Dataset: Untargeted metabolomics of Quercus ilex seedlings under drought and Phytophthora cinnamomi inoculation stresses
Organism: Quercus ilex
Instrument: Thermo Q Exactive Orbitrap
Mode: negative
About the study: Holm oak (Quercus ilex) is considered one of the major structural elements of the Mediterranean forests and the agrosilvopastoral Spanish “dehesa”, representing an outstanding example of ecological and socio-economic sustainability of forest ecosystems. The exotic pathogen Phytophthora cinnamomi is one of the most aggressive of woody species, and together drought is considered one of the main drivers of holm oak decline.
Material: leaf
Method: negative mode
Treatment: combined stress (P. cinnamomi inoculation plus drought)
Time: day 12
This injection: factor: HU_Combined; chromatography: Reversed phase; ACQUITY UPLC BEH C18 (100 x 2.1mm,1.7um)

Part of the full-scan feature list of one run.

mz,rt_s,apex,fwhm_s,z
101.9337,401,1.5e6,14,-
573.2342,401,9.9e5,3,1
443.2285,402,1.2e6,3,1
429.1537,402,1.1e6,3,1
599.2340,402,9.0e5,3,1
645.2739,402,2.6e6,3,1
445.2443,402,2.0e6,3,1
629.2579,402,7.6e5,3,1
503.1769,402,1.1e6,3,1
467.1921,402,7.4e5,8,-
597.1248,403,2.9e6,3,1
495.1622,403,1.7e6,3,1
551.1769,403,1.2e6,3,1
493.2081,403,9.8e5,3,1
385.1503,403,8.8e5,3,1
489.1770,403,8.4e5,3,1
711.1174,403,7.7e5,2,1
431.1921,403,3.4e6,3,1
585.2340,403,2.0e6,3,1
375.1657,403,1.2e6,3,1
551.2132,403,1.1e6,3,1
585.1799,403,7.1e6,3,1
384.9351,403,4.8e6,15,1
569.1640,403,1.7e6,3,1
581.1870,403,1.7e6,3,1
471.1873,403,1.6e6,3,-
520.9097,403,1.1e6,14,-
341.1238,403,1.0e6,3,1
598.4185,403,9.4e5,2,1
463.2186,404,2.3e6,4,1
553.2289,404,1.8e6,3,1
535.2389,404,1.5e6,4,1
563.2111,404,9.6e5,3,-
533.2600,404,9.3e5,4,1
523.2182,404,2.0e6,3,1
531.2059,404,9.9e5,5,1
387.1658,404,8.8e5,4,1
465.2347,404,7.3e5,3,-
579.2268,404,6.2e6,3,1
471.1660,404,1.9e6,3,1
643.2391,404,1.3e6,3,1
92.9553,405,2.6e6,1,-
112.9817,405,2.5e6,4,-
531.2237,405,9.8e5,3,1
491.2838,405,7.9e6,3,1
423.2963,405,6.4e6,3,1
461.1641,405,3.2e6,3,1
828.5566,405,2.8e6,5,-
909.5196,405,1.4e6,4,1
888.5581,405,6.6e6,3,1
92.9572,405,5.8e6,2,-
92.9559,405,3.6e6,3,-
93.0687,405,2.0e6,3,-
790.5781,405,1.6e6,3,1
93.0669,405,1.5e6,3,-
972.5617,405,9.4e5,3,1
481.2290,406,8.4e5,5,1
826.5579,406,7.0e6,4,1
908.5169,406,2.4e6,4,-
853.5765,406,1.7e6,5,-
829.5590,406,1.2e6,4,1
511.2185,406,1.1e6,3,1
185.1182,406,3.7e6,4,1
922.5327,407,3.2e6,5,1
443.1922,407,1.2e6,3,1
495.1871,407,8.7e5,4,-
902.5642,407,7.5e5,5,-
589.2484,407,9.7e5,3,1
248.9735,407,7.5e5,63,-
521.2599,407,6.5e6,3,1
199.0975,407,2.7e6,5,1
549.2549,407,2.1e6,5,1
501.1769,407,1.9e6,3,1
489.1038,407,9.3e5,3,1
854.5799,407,9.1e5,5,-
213.1132,407,9.1e5,3,-
613.2287,408,1.5e6,3,1
152.9780,408,2.0e6,71,-
581.3165,408,1.8e6,3,1
603.2448,408,9.1e5,3,1
557.1638,408,5.9e6,3,1
585.2338,408,3.1e6,3,1
495.1641,408,2.5e6,3,1
641.1674,408,1.5e6,3,1
459.1871,408,1.3e6,9,1
625.1512,408,1.2e6,3,1
467.3236,408,1.0e6,3,1
631.2396,409,1.5e6,3,1
477.2341,409,1.4e6,3,-
577.1224,409,1.1e6,3,1
591.1384,409,1.2e6,3,-
431.1920,409,4.6e6,6,1
551.1765,409,1.6e6,3,1
395.1473,409,9.5e5,3,1
587.2505,409,8.5e5,3,1
493.2079,410,1.4e6,3,1
241.1081,410,8.0e5,4,-
91.0036,410,6.5e6,38,-
509.2234,410,3.4e6,4,1
367.1525,410,1.6e6,3,-
465.1762,410,1.4e6,3,1
557.2599,410,7.6e5,4,-
421.2806,410,2.8e6,4,1
331.1759,410,1.0e6,3,-
405.2127,410,9.6e5,3,1
503.2131,410,7.8e5,3,1
499.1819,411,4.1e6,4,1
489.2681,411,2.9e6,4,1
429.1530,411,1.9e6,3,1
130.9440,411,7.1e6,7,-
567.2655,411,1.8e6,3,1
583.2180,411,1.6e6,3,1
214.1448,411,8.0e5,3,-
78.9590,411,2.4e6,52,-
645.2740,411,8.4e5,5,1
387.1658,411,7.4e5,4,-
521.2598,412,2.6e6,3,1
553.2287,412,2.1e6,3,1
419.1922,412,1.5e6,3,1
241.1445,412,7.8e5,3,-
443.2285,412,6.8e6,3,1
511.2157,412,4.1e6,3,1
473.1816,412,1.6e6,3,1
413.1451,412,1.3e6,3,1
520.9096,413,1.5e6,10,-
583.2394,413,1.2e6,3,1
565.2499,413,1.1e6,3,1
625.2497,413,8.9e5,6,1
515.1762,413,8.9e5,3,1
495.2445,413,9.8e5,4,1
595.2387,413,9.6e5,3,1
281.1029,413,9.2e5,3,1
113.5565,413,7.9e5,2,-
112.4187,413,7.5e5,4,-
585.2548,413,3.0e6,3,1
553.2863,413,9.9e5,3,1
489.1978,413,9.7e5,12,-
547.2391,413,9.0e5,6,1
491.2134,414,1.9e6,3,1
609.1248,414,1.5e6,3,1
569.3539,414,9.4e5,4,1
481.2078,414,3.5e6,3,1
495.1872,414,1.8e6,3,1
405.1764,414,1.7e6,3,1
477.2341,414,1.4e6,3,-
585.2181,414,1.3e6,3,1
529.1921,414,1.5e6,3,1
595.2008,414,1.3e6,3,1
513.2314,415,2.4e6,3,1
475.1244,415,1.4e6,3,1
571.2389,415,1.2e6,3,-
495.1494,415,8.4e5,3,1
489.1038,415,2.9e6,3,1
551.2132,415,9.8e5,3,1
535.2749,415,8.6e5,4,1
271.0611,415,3.4e6,3,1
523.2185,416,2.5e6,3,1
653.2444,416,1.8e6,3,1
130.9440,416,6.9e6,4,-
440.3127,416,8.0e5,3,1
577.2862,417,3.5e6,8,1
443.1321,417,1.8e6,3,1
489.1767,417,1.3e6,3,1
603.1693,417,9.1e5,3,1
509.1449,417,2.2e6,3,1
551.2707,417,1.9e6,3,1
329.1392,417,1.5e6,3,1
535.1817,417,1.2e6,3,1
419.1922,417,8.0e5,3,1
509.2420,417,7.4e5,12,-
481.2289,417,7.2e6,3,1
539.1555,417,1.5e6,3,1
483.1871,418,6.5e6,3,1
549.2162,418,2.6e6,3,1
535.2028,418,1.4e6,3,1
537.2337,418,1.0e6,3,1
597.1799,418,8.1e5,3,1
589.2479,418,8.7e5,3,1
521.2598,418,8.0e6,3,1
461.2027,418,3.9e6,4,1
559.1794,418,1.6e6,4,1
333.1090,418,1.3e6,3,1
575.1956,419,6.3e6,3,1
491.2838,419,7.4e6,6,1
423.2963,419,6.6e6,6,1
1001.6425,419,1.2e6,3,1
939.6419,419,2.9e6,3,1
1017.6581,419,2.3e6,3,1
565.2498,419,1.3e6,3,1
481.2081,419,1.2e6,3,1
1035.6172,419,1.2e6,4,1
479.1922,419,2.6e6,3,1
113.9887,420,7.8e6,1,-
567.3381,420,8.8e5,3,1
589.1895,420,8.3e5,3,1
567.2080,420,7.0e6,3,1
130.9440,420,4.0e6,2,-
635.1954,420,3.7e6,3,1
619.1796,420,8.5e5,3,1
445.2077,420,1.8e6,3,1
